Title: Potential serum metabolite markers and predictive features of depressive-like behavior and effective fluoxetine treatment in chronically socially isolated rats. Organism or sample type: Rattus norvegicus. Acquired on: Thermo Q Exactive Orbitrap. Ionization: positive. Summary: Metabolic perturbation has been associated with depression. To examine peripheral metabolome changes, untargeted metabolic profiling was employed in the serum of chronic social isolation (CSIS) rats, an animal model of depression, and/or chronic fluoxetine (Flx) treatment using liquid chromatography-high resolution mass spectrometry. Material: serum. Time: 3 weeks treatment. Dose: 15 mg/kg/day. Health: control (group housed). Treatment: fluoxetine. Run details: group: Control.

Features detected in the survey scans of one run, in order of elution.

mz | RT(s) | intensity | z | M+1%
121.068 | 1028 | 8.9e4 | - | -
279.154 | 1028 | 8.8e4 | - | -
246.133 | 1028 | 3.9e4 | - | -
88.076 | 1032 | 9.1e5 | - | -
204.134 | 1032 | 2.2e5 | - | -
150.058 | 1032 | 1.3e5 | - | -
260.196 | 1032 | 1.1e5 | - | -
138.091 | 1032 | 7.2e4 | - | -
123.091 | 1032 | 4.4e4 | - | -
75.057 | 1032 | 2.8e4 | - | -
345.148 | 1032 | 2.8e4 | - | -
301.136 | 1032 | 2.6e4 | - | -
137.107 | 1032 | 2.2e4 | - | -
164.074 | 1035 | 1.5e6 | 1 | 8
128.070 | 1035 | 7.2e5 | 1 | 7
74.060 | 1035 | 5.5e5 | - | -
141.113 | 1035 | 3.1e5 | - | -
60.045 | 1035 | 2.7e5 | - | -
134.094 | 1035 | 2.6e5 | - | -
61.029 | 1035 | 1.9e5 | - | -
97.076 | 1035 | 9.0e4 | - | -
287.168 | 1035 | 8.9e4 | - | -
117.067 | 1035 | 8.1e4 | - | -
238.111 | 1035 | 6.8e4 | - | -
180.086 | 1035 | 5.9e4 | - | -
178.122 | 1035 | 5.5e4 | - | -
68.050 | 1035 | 3.7e4 | - | -
163.115 | 1035 | 3.7e4 | - | -
173.128 | 1035 | 3.2e4 | - | -
143.081 | 1035 | 3.2e4 | - | -
178.086 | 1035 | 2.7e4 | - | -
218.138 | 1035 | 2.6e4 | - | -
103.058 | 1035 | 2.3e4 | - | -
380.255 | 1035 | 2.3e4 | - | -
200.128 | 1035 | 2.1e4 | - | -
139.123 | 1035 | 2.1e4 | - | -
137.987 | 1035 | 2.0e4 | - | -
265.186 | 1038 | 8.0e5 | - | -
177.061 | 1038 | 6.0e5 | 1 | 5
144.138 | 1038 | 5.8e5 | - | -
155.079 | 1038 | 4.2e5 | - | -
133.101 | 1038 | 2.4e5 | - | -
233.021 | 1038 | 1.4e5 | - | -
116.066 | 1038 | 1.3e5 | - | -
144.149 | 1038 | 1.2e5 | - | -
331.132 | 1038 | 1.2e5 | - | -
319.105 | 1038 | 1.1e5 | - | -
309.151 | 1038 | 8.5e4 | - | -
211.141 | 1038 | 7.5e4 | - | -
209.138 | 1038 | 5.7e4 | - | -
157.097 | 1038 | 5.2e4 | - | -
729.850 | 1038 | 4.2e4 | - | -
146.117 | 1038 | 3.2e4 | - | -
152.026 | 1038 | 3.0e4 | - | -
167.089 | 1038 | 2.9e4 | - | -
92.110 | 1038 | 2.9e4 | - | -
223.106 | 1038 | 2.8e4 | - | -
208.133 | 1038 | 2.6e4 | - | -
72.044 | 1038 | 2.6e4 | - | -
178.071 | 1038 | 2.5e4 | - | -
134.071 | 1038 | 2.5e4 | - | -
156.072 | 1038 | 2.3e4 | - | -
102.034 | 1038 | 2.3e4 | - | -
75.076 | 1038 | 2.3e4 | - | -
171.076 | 1038 | 2.2e4 | - | -
89.059 | 1038 | 1.8e4 | - | -
187.181 | 1041 | 5.2e4 | - | -
554.328 | 1041 | 4.9e4 | - | -
164.092 | 1041 | 4.0e4 | - | -
154.086 | 1041 | 3.7e4 | - | -
633.316 | 1041 | 2.9e4 | - | -
135.087 | 1041 | 2.7e4 | - | -
176.113 | 1041 | 2.5e4 | - | -
133.086 | 1041 | 2.2e4 | - | -
74.060 | 1045 | 5.8e5 | - | -
244.129 | 1045 | 1.4e5 | - | -
153.113 | 1045 | 1.2e5 | - | -
81.042 | 1045 | 3.6e4 | - | -
141.066 | 1045 | 2.8e4 | - | -
152.036 | 1045 | 2.7e4 | - | -
153.033 | 1045 | 2.4e4 | - | -
106.086 | 1048 | 1.9e4 | - | -
112.099 | 1051 | 4.3e4 | - | -
195.160 | 1055 | 8.6e4 | - | -
144.081 | 1055 | 2.5e4 | - | -
232.117 | 1055 | 1.8e4 | - | -
90.055 | 1058 | 9.8e5 | - | -
130.159 | 1058 | 5.2e5 | - | -
114.066 | 1058 | 5.1e5 | - | -
141.113 | 1058 | 3.2e5 | - | -
133.105 | 1058 | 7.8e4 | - | -
260.171 | 1058 | 4.6e4 | - | -
238.082 | 1058 | 2.7e4 | - | -
140.107 | 1058 | 2.4e4 | - | -
128.062 | 1058 | 1.9e4 | - | -
104.107 | 1061 | 1.6e6 | - | -
155.081 | 1061 | 2.5e4 | - | -
147.076 | 1061 | 2.1e4 | - | -
140.082 | 1061 | 2.0e4 | - | -
190.071 | 1061 | 1.8e4 | - | -
